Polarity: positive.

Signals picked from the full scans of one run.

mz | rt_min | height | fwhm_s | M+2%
516.387 | 7.51 | 3.5e3 | 20 | -
560.411 | 7.51 | 3.1e3 | 8 | -
125.085 | 7.52 | 7.6e3 | 31 | -
472.363 | 7.52 | 5.3e3 | 17 | -
504.344 | 7.52 | 4.2e3 | 21 | -
256.263 | 7.52 | 1.1e4 | 5 | -
258.130 | 7.53 | 3.1e3 | 13 | -
354.286 | 7.54 | 4.6e3 | 19 | -
219.210 | 7.55 | 1.2e4 | 3 | -
378.296 | 7.55 | 6.9e3 | 8 | -
238.222 | 7.55 | 6.7e3 | 3 | -
255.232 | 7.55 | 6.0e3 | 3 | -
746.570 | 7.55 | 4.8e3 | 23 | -
352.177 | 7.55 | 2.6e4 | 3 | 37
311.151 | 7.55 | 2.1e4 | 2 | 38
334.206 | 7.55 | 1.1e4 | 2 | -
318.228 | 7.55 | 7.8e3 | 3 | 19
293.178 | 7.55 | 7.2e3 | 3 | -
548.378 | 7.55 | 6.6e3 | 4 | -
229.142 | 7.56 | 4.8e3 | 2 | -
307.127 | 7.56 | 7.6e3 | 2 | -
473.191 | 7.57 | 2.5e4 | 2 | -
741.405 | 7.58 | 6.1e3 | 2 | -
428.173 | 7.58 | 3.5e3 | 5 | -
395.204 | 7.58 | 3.2e3 | 5 | -
411.181 | 7.59 | 1.5e4 | 5 | -
733.380 | 7.59 | 1.4e4 | 2 | -
207.136 | 7.59 | 9.7e3 | 3 | -
245.227 | 7.59 | 5.9e3 | 2 | -
249.185 | 7.59 | 4.6e3 | 2 | -
400.169 | 7.59 | 4.0e3 | 3 | -
386.251 | 7.59 | 3.6e3 | 2 | -
731.384 | 7.59 | 3.4e3 | 3 | -
346.275 | 7.59 | 3.3e3 | 3 | -
347.185 | 7.59 | 3.3e3 | 3 | -
368.242 | 7.59 | 3.1e3 | 3 | -
667.481 | 7.59 | 3.1e3 | 3 | -
778.535 | 7.59 | 2.5e4 | 3 | -
802.536 | 7.59 | 2.5e4 | 3 | -
687.389 | 7.59 | 2.4e4 | 3 | 40
235.169 | 7.59 | 2.1e4 | 3 | -
118.064 | 7.59 | 1.8e4 | 5 | -
744.588 | 7.59 | 1.4e4 | 23 | -
828.550 | 7.59 | 1.4e4 | 3 | -
830.563 | 7.59 | 1.2e4 | 3 | -
725.831 | 7.59 | 1.1e4 | 2 | -
876.569 | 7.59 | 9.6e3 | 3 | -
792.585 | 7.59 | 9.5e3 | 3 | -
358.165 | 7.59 | 8.8e3 | 4 | -
675.433 | 7.59 | 8.7e3 | 3 | -
740.552 | 7.59 | 8.6e3 | 3 | -
794.568 | 7.59 | 8.3e3 | 3 | -
417.198 | 7.59 | 8.0e3 | 3 | -
848.539 | 7.59 | 7.9e3 | 3 | 30
259.206 | 7.59 | 7.0e3 | 3 | -
793.549 | 7.59 | 6.9e3 | 3 | -
755.375 | 7.59 | 6.7e3 | 3 | 42
359.166 | 7.59 | 6.4e3 | 4 | -
816.586 | 7.59 | 6.3e3 | 3 | -
790.564 | 7.59 | 6.2e3 | 3 | -
343.787 | 7.59 | 5.6e3 | 35 | -
703.844 | 7.59 | 5.2e3 | 2 | -
605.550 | 7.59 | 4.9e3 | 42 | -
128.061 | 7.59 | 4.9e3 | 2 | -
429.155 | 7.59 | 4.8e3 | 6 | -
764.550 | 7.59 | 4.7e3 | 3 | -
770.601 | 7.59 | 4.5e3 | 4 | -
177.164 | 7.59 | 4.1e3 | 3 | -
115.054 | 7.59 | 4.0e3 | 3 | -
135.116 | 7.59 | 3.9e3 | 3 | -
209.153 | 7.59 | 3.8e3 | 3 | -
592.470 | 7.59 | 3.7e3 | 13 | -
485.185 | 7.59 | 3.7e3 | 3 | -
653.438 | 7.59 | 3.5e3 | 3 | -
808.869 | 7.59 | 3.5e3 | 2 | -
171.115 | 7.59 | 3.4e3 | 2 | -
772.586 | 7.59 | 3.4e3 | 19 | -
749.360 | 7.59 | 3.3e3 | 3 | 48
191.179 | 7.59 | 3.3e3 | 3 | -
855.565 | 7.59 | 3.3e3 | 3 | -
603.533 | 7.59 | 3.2e3 | 41 | -
803.532 | 7.60 | 8.4e3 | 3 | -
746.573 | 7.60 | 7.0e3 | 35 | -
728.518 | 7.60 | 5.7e3 | 3 | -
223.170 | 7.60 | 5.3e3 | 3 | -
813.684 | 7.60 | 5.2e3 | 13 | -
203.180 | 7.60 | 4.9e3 | 3 | -
731.602 | 7.60 | 4.8e3 | 7 | -
718.577 | 7.60 | 4.1e3 | 44 | -
131.084 | 7.60 | 3.8e3 | 3 | -
502.326 | 7.61 | 6.5e3 | 4 | -
715.393 | 7.61 | 7.5e3 | 2 | -
484.436 | 7.61 | 6.8e3 | 2 | -
133.063 | 7.62 | 4.1e3 | 119 | -
510.453 | 7.62 | 3.7e3 | 3 | -
282.277 | 7.63 | 2.5e4 | 4 | -
425.286 | 7.63 | 1.3e4 | 3 | -
415.233 | 7.63 | 4.9e3 | 3 | -
383.278 | 7.63 | 5.0e3 | 60 | -
428.329 | 7.64 | 4.3e3 | 3 | -
484.471 | 7.64 | 4.0e3 | 3 | -
284.295 | 7.64 | 3.2e3 | 3 | -
506.494 | 7.65 | 4.9e3 | 8 | -
655.501 | 7.65 | 3.1e3 | 4 | -
633.518 | 7.66 | 5.3e3 | 4 | -
369.210 | 7.66 | 1.0e4 | 2 | -
389.181 | 7.67 | 4.0e3 | 3 | -
472.360 | 7.67 | 3.7e3 | 9 | -
375.224 | 7.67 | 6.5e3 | 3 | -
375.229 | 7.68 | 6.5e3 | 3 | -
387.182 | 7.68 | 1.6e4 | 5 | -
343.286 | 7.68 | 1.1e4 | 16 | -
686.395 | 7.69 | 3.1e3 | 3 | -
281.247 | 7.69 | 2.3e4 | 3 | -
118.065 | 7.69 | 1.4e4 | 4 | -
344.242 | 7.69 | 1.1e4 | 3 | 19
360.221 | 7.69 | 1.1e4 | 3 | -
335.162 | 7.69 | 5.7e3 | 4 | -
303.217 | 7.69 | 5.6e3 | 3 | -
850.552 | 7.69 | 5.3e3 | 3 | -
764.550 | 7.69 | 5.0e3 | 3 | -
820.524 | 7.69 | 4.4e3 | 3 | -
189.164 | 7.69 | 3.8e3 | 2 | -
161.131 | 7.69 | 3.7e3 | 3 | -
193.159 | 7.69 | 3.4e3 | 3 | -
770.601 | 7.69 | 3.4e3 | 2 | -
259.242 | 7.69 | 3.3e3 | 4 | -
689.402 | 7.69 | 3.3e3 | 3 | -
874.554 | 7.69 | 3.2e3 | 2 | -
207.173 | 7.69 | 3.1e3 | 2 | -
701.359 | 7.69 | 3.0e3 | 2 | -
455.165 | 7.69 | 3.0e3 | 3 | -
325.212 | 7.70 | 2.2e4 | 3 | -
828.550 | 7.70 | 1.7e4 | 3 | -
876.569 | 7.70 | 1.6e4 | 3 | -
725.830 | 7.70 | 1.6e4 | 2 | -
741.538 | 7.70 | 1.5e4 | 3 | -
830.566 | 7.70 | 1.4e4 | 3 | -
742.539 | 7.70 | 1.2e4 | 3 | -
848.541 | 7.70 | 1.2e4 | 3 | -
666.479 | 7.70 | 1.2e4 | 3 | -
854.565 | 7.70 | 1.2e4 | 3 | 30
639.390 | 7.70 | 1.1e4 | 3 | 45
794.566 | 7.70 | 1.1e4 | 3 | -
792.585 | 7.70 | 1.1e4 | 3 | -
793.547 | 7.70 | 1.1e4 | 3 | -
707.377 | 7.70 | 1.1e4 | 2 | 36
824.556 | 7.70 | 1.1e4 | 3 | 26
740.551 | 7.70 | 9.8e3 | 3 | -
393.196 | 7.70 | 8.0e3 | 3 | -
816.586 | 7.70 | 7.9e3 | 3 | -
341.161 | 7.70 | 7.5e3 | 3 | -
808.871 | 7.70 | 7.0e3 | 2 | -
182.962 | 7.70 | 6.9e3 | 53 | -
835.665 | 7.70 | 6.8e3 | 3 | -
728.521 | 7.70 | 6.8e3 | 3 | -
822.532 | 7.70 | 5.2e3 | 3 | -
334.167 | 7.70 | 4.7e3 | 2 | -
461.189 | 7.70 | 4.0e3 | 3 | -
175.146 | 7.70 | 4.0e3 | 3 | -
365.197 | 7.70 | 3.7e3 | 3 | -
818.598 | 7.70 | 3.5e3 | 3 | -
700.488 | 7.70 | 3.3e3 | 3 | -
362.249 | 7.70 | 4.4e3 | 2 | -
872.535 | 7.70 | 3.1e3 | 3 | -
627.431 | 7.71 | 3.5e3 | 3 | -
626.419 | 7.72 | 7.0e3 | 2 | -
713.443 | 7.72 | 4.9e3 | 28 | 30
265.253 | 7.72 | 2.5e4 | 3 | -
340.290 | 7.72 | 1.2e4 | 2 | -
441.252 | 7.72 | 1.0e4 | 3 | 13
247.241 | 7.72 | 8.8e3 | 3 | -
379.281 | 7.72 | 5.8e3 | 3 | -
425.280 | 7.72 | 4.2e3 | 1 | -
631.383 | 7.72 | 3.7e3 | 3 | -
283.261 | 7.72 | 3.1e3 | 2 | -
546.486 | 7.73 | 1.4e4 | 14 | -
429.300 | 7.73 | 4.2e3 | 3 | -
407.316 | 7.73 | 4.1e3 | 2 | -
716.550 | 7.73 | 3.8e3 | 3 | -
218.151 | 7.74 | 3.1e3 | 45 | -
415.236 | 7.74 | 1.4e4 | 3 | -
353.265 | 7.74 | 8.6e3 | 3 | -
399.257 | 7.74 | 4.4e3 | 6 | -
205.631 | 7.74 | 3.6e3 | 3 | -
185.115 | 7.75 | 7.4e3 | 180 | -
485.361 | 7.75 | 3.4e3 | 3 | -
421.233 | 7.76 | 3.2e3 | 56 | -
794.594 | 7.76 | 3.2e3 | 2 | -
672.524 | 7.76 | 4.8e3 | 3 | -
722.510 | 7.77 | 3.3e3 | 38 | -
628.501 | 7.79 | 7.8e3 | 3 | -
236.073 | 7.80 | 3.8e3 | 6 | -
460.274 | 7.80 | 3.5e3 | 4 | -
554.320 | 7.80 | 3.0e3 | 3 | -
229.139 | 7.80 | 6.6e3 | 15 | -
210.127 | 7.80 | 5.0e3 | 3 | -
425.215 | 7.80 | 3.5e3 | 4 | -
574.383 | 7.81 | 1.1e4 | 3 | -
584.471 | 7.81 | 9.1e3 | 3 | -
400.304 | 7.81 | 4.5e3 | 67 | -
552.401 | 7.81 | 2.4e4 | 3 | -
104.107 | 7.81 | 6.0e3 | 8 | -
375.225 | 7.82 | 7.0e3 | 3 | -
331.262 | 7.82 | 5.9e3 | 2 | -
545.401 | 7.82 | 3.1e3 | 3 | -
376.276 | 7.83 | 8.7e3 | 2 | -
540.447 | 7.83 | 8.4e3 | 3 | -
481.208 | 7.83 | 5.4e3 | 3 | 36
227.627 | 7.83 | 3.4e3 | 3 | -
247.241 | 7.83 | 1.6e4 | 3 | -
376.272 | 7.83 | 8.9e3 | 2 | -
425.275 | 7.83 | 7.4e3 | 3 | -
362.236 | 7.83 | 6.3e3 | 8 | -
283.261 | 7.83 | 5.3e3 | 2 | -
458.241 | 7.83 | 3.5e3 | 3 | -
549.411 | 7.83 | 3.1e3 | 3 | -
536.370 | 7.84 | 1.6e4 | 3 | -
415.214 | 7.84 | 3.5e3 | 5 | -
558.353 | 7.84 | 5.9e3 | 4 | -
197.173 | 7.85 | 2.1e4 | 87 | -
194.153 | 7.85 | 1.5e4 | 121 | -
578.418 | 7.85 | 9.5e3 | 5 | -
496.419 | 7.85 | 6.9e3 | 3 | -
501.372 | 7.85 | 5.1e3 | 2 | -
196.313 | 7.85 | 3.9e3 | 57 | -
91.008 | 7.85 | 3.6e3 | 26 | -
494.316 | 7.85 | 7.7e3 | 29 | -
307.264 | 7.86 | 2.5e4 | 3 | -
363.182 | 7.86 | 2.2e4 | 2 | 38
457.349 | 7.87 | 7.5e3 | 3 | -
351.225 | 7.87 | 5.8e3 | 3 | -
473.264 | 7.87 | 5.0e3 | 8 | -
573.440 | 7.87 | 4.8e3 | 3 | -
452.396 | 7.87 | 4.1e3 | 3 | -
433.269 | 7.87 | 3.6e3 | 13 | -
99.513 | 7.88 | 1.4e4 | 24 | -
371.101 | 7.88 | 1.0e4 | 2 | 22
355.068 | 7.88 | 8.1e3 | 2 | -
100.957 | 7.88 | 7.7e3 | 25 | -
248.059 | 7.88 | 4.0e3 | 5 | -
794.595 | 7.88 | 3.6e3 | 7 | -
387.305 | 7.88 | 3.4e3 | 3 | -
559.130 | 7.88 | 2.5e4 | 2 | 32
165.989 | 7.88 | 1.2e4 | 86 | -
391.341 | 7.89 | 3.8e3 | 3 | -
91.505 | 7.89 | 1.6e4 | 25 | -
280.095 | 7.89 | 4.5e3 | 37 | -
69.994 | 7.89 | 3.9e3 | 30 | -
98.961 | 7.90 | 2.1e4 | 25 | -
802.524 | 7.90 | 5.5e3 | 5 | -
100.510 | 7.90 | 5.2e3 | 26 | -
167.986 | 7.90 | 4.5e3 | 36 | -
337.104 | 7.90 | 4.2e3 | 31 | -
220.023 | 7.90 | 3.5e3 | 10 | -
484.472 | 7.90 | 4.8e3 | 3 | -
384.312 | 7.90 | 3.7e3 | 2 | -
460.267 | 7.91 | 3.5e3 | 6 | -
140.995 | 7.91 | 1.7e4 | 29 | -
186.981 | 7.91 | 9.3e3 | 31 | -
284.910 | 7.91 | 4.1e3 | 38 | -
217.104 | 7.92 | 8.3e3 | 25 | -
515.358 | 7.92 | 3.6e3 | 44 | -
143.959 | 7.93 | 1.2e4 | 25 | -
768.560 | 7.93 | 5.4e3 | 3 | -
384.306 | 7.93 | 3.7e3 | 12 | -
258.130 | 7.93 | 3.4e3 | 16 | -
305.157 | 7.93 | 3.2e3 | 14 | -
111.020 | 7.94 | 6.2e3 | 31 | -
516.387 | 7.94 | 5.7e3 | 11 | -
565.365 | 7.94 | 2.0e4 | 3 | 7
428.335 | 7.94 | 1.0e4 | 14 | -
653.317 | 7.95 | 1.6e4 | 3 | -
361.234 | 7.95 | 1.6e4 | 52 | -
445.334 | 7.95 | 4.6e3 | 81 | -
472.363 | 7.95 | 9.4e3 | 13 | -
284.910 | 7.96 | 4.1e3 | 11 | -
876.576 | 7.96 | 3.4e3 | 6 | -
125.084 | 7.96 | 1.2e4 | 23 | -
142.988 | 7.96 | 8.3e3 | 26 | -
220.026 | 7.96 | 3.7e3 | 4 | -
604.439 | 7.97 | 3.2e3 | 15 | -
145.954 | 7.98 | 5.4e3 | 25 | -
473.299 | 7.98 | 6.0e3 | 4 | -
384.311 | 7.98 | 3.7e3 | 9 | -
460.275 | 7.98 | 3.3e3 | 2 | -
494.586 | 7.99 | 1.8e4 | 3 | -
322.347 | 7.99 | 5.8e3 | 4 | -
536.408 | 7.99 | 5.3e3 | 3 | -
284.297 | 8.01 | 1.5e4 | 2 | -
332.334 | 8.01 | 1.1e4 | 2 | -
280.096 | 8.01 | 8.0e3 | 10 | -
316.931 | 8.01 | 3.5e3 | 2 | -
382.315 | 8.01 | 3.1e3 | 6 | -
184.986 | 8.01 | 2.4e4 | 29 | -
184.073 | 8.01 | 1.3e4 | 55 | -
489.361 | 8.01 | 9.1e3 | 77 | -
894.560 | 8.01 | 3.4e3 | 32 | -
542.357 | 8.02 | 1.5e4 | 4 | -
389.198 | 8.02 | 1.3e4 | 2 | -
333.279 | 8.02 | 1.2e4 | 2 | -
377.242 | 8.02 | 8.3e3 | 2 | -
678.503 | 8.02 | 5.3e3 | 21 | -
865.523 | 8.02 | 5.3e3 | 32 | -
391.196 | 8.02 | 4.4e3 | 2 | -
220.023 | 8.02 | 3.8e3 | 4 | -
564.339 | 8.02 | 3.4e3 | 4 | -
460.269 | 8.02 | 3.8e3 | 5 | -
728.523 | 8.02 | 3.3e3 | 16 | -
770.613 | 8.02 | 3.3e3 | 24 | -
518.355 | 8.03 | 1.4e4 | 5 | -
794.592 | 8.03 | 3.9e3 | 8 | -
825.480 | 8.03 | 3.1e3 | 35 | -
422.301 | 8.04 | 8.1e3 | 6 | 11
229.139 | 8.05 | 7.4e3 | 5 | -
471.332 | 8.05 | 4.4e3 | 57 | -
667.560 | 8.05 | 3.0e3 | 3 | -
560.408 | 8.06 | 8.7e3 | 6 | -
229.142 | 8.06 | 7.3e3 | 10 | -
539.428 | 8.06 | 3.2e3 | 2 | -
166.106 | 8.06 | 5.2e3 | 30 | -
813.683 | 8.07 | 4.0e3 | 32 | -
706.536 | 8.08 | 3.3e3 | 52 | -
731.539 | 8.08 | 9.8e3 | 29 | -
866.530 | 8.09 | 3.2e3 | 28 | -
863.511 | 8.10 | 3.1e3 | 26 | -
893.557 | 8.10 | 8.3e3 | 32 | -
354.193 | 8.10 | 7.4e3 | 1 | 38
803.527 | 8.10 | 3.9e3 | 4 | -
305.155 | 8.10 | 3.9e3 | 3 | -
449.142 | 8.10 | 3.6e3 | 2 | -
638.450 | 8.10 | 3.3e3 | 10 | -
597.341 | 8.10 | 3.2e3 | 35 | -
867.540 | 8.11 | 9.0e3 | 34 | -
626.396 | 8.11 | 6.4e3 | 12 | -
415.219 | 8.11 | 7.9e3 | 3 | -
466.533 | 8.11 | 4.8e3 | 3 | -
220.023 | 8.11 | 3.9e3 | 3 | -
540.534 | 8.12 | 1.5e4 | 4 | -
546.392 | 8.13 | 7.1e3 | 5 | -
217.107 | 8.15 | 5.6e3 | 3 | -
158.154 | 8.15 | 3.5e3 | 88 | -
802.536 | 8.15 | 2.4e4 | 3 | -
834.593 | 8.15 | 2.1e4 | 3 | -
725.830 | 8.15 | 1.8e4 | 2 | -
265.253 | 8.15 | 1.6e4 | 3 | -
339.182 | 8.15 | 1.5e4 | 3 | 37
876.567 | 8.15 | 1.4e4 | 3 | -
728.518 | 8.15 | 1.2e4 | 3 | -
848.539 | 8.15 | 1.1e4 | 3 | -
700.488 | 8.15 | 1.1e4 | 3 | -
808.868 | 8.15 | 1.0e4 | 2 | -
740.551 | 8.15 | 9.8e3 | 3 | -
794.567 | 8.15 | 9.8e3 | 3 | -
792.586 | 8.15 | 9.5e3 | 3 | -
790.558 | 8.15 | 9.4e3 | 5 | -
301.076 | 8.15 | 8.4e3 | 11 | -
582.368 | 8.15 | 8.3e3 | 12 | -
415.221 | 8.15 | 8.2e3 | 11 | -
835.663 | 8.15 | 8.1e3 | 7 | -
764.549 | 8.15 | 6.7e3 | 4 | -
780.837 | 8.15 | 6.4e3 | 2 | -
793.546 | 8.15 | 6.3e3 | 3 | -
804.839 | 8.15 | 6.3e3 | 2 | -
846.523 | 8.15 | 5.5e3 | 3 | -
713.442 | 8.15 | 5.3e3 | 10 | -
889.526 | 8.15 | 5.1e3 | 25 | -
745.479 | 8.15 | 5.1e3 | 3 | -
878.579 | 8.15 | 4.7e3 | 6 | 38
836.612 | 8.15 | 4.6e3 | 12 | -
721.475 | 8.15 | 4.5e3 | 3 | -
393.238 | 8.15 | 4.1e3 | 13 | -
349.184 | 8.15 | 4.0e3 | 56 | -
791.544 | 8.15 | 4.0e3 | 3 | -
327.227 | 8.15 | 3.8e3 | 2 | -
739.516 | 8.15 | 3.2e3 | 5 | -
866.520 | 8.15 | 3.1e3 | 9 | -
858.593 | 8.15 | 3.0e3 | 8 | -
380.208 | 8.16 | 2.6e4 | 4 | 35
625.392 | 8.16 | 2.1e4 | 11 | -
850.552 | 8.16 | 2.1e4 | 4 | 21
413.266 | 8.16 | 1.6e4 | 14 | -
437.200 | 8.16 | 1.4e4 | 6 | -
820.518 | 8.16 | 1.3e4 | 7 | -
796.520 | 8.16 | 1.1e4 | 16 | -
872.534 | 8.16 | 1.0e4 | 3 | -
798.540 | 8.16 | 1.0e4 | 17 | -
816.584 | 8.16 | 1.0e4 | 3 | -
822.530 | 8.16 | 6.8e3 | 7 | -
770.503 | 8.16 | 6.2e3 | 23 | -
874.552 | 8.16 | 4.2e3 | 3 | -
670.422 | 8.16 | 4.0e3 | 11 | -
818.600 | 8.16 | 3.8e3 | 4 | -
667.484 | 8.16 | 3.8e3 | 6 | -
248.055 | 8.16 | 3.6e3 | 17 | -
795.513 | 8.16 | 3.2e3 | 10 | -
749.523 | 8.16 | 3.1e3 | 23 | -
711.409 | 8.16 | 3.0e3 | 2 | -
236.073 | 8.17 | 5.3e3 | 9 | -
868.546 | 8.17 | 3.5e3 | 37 | -
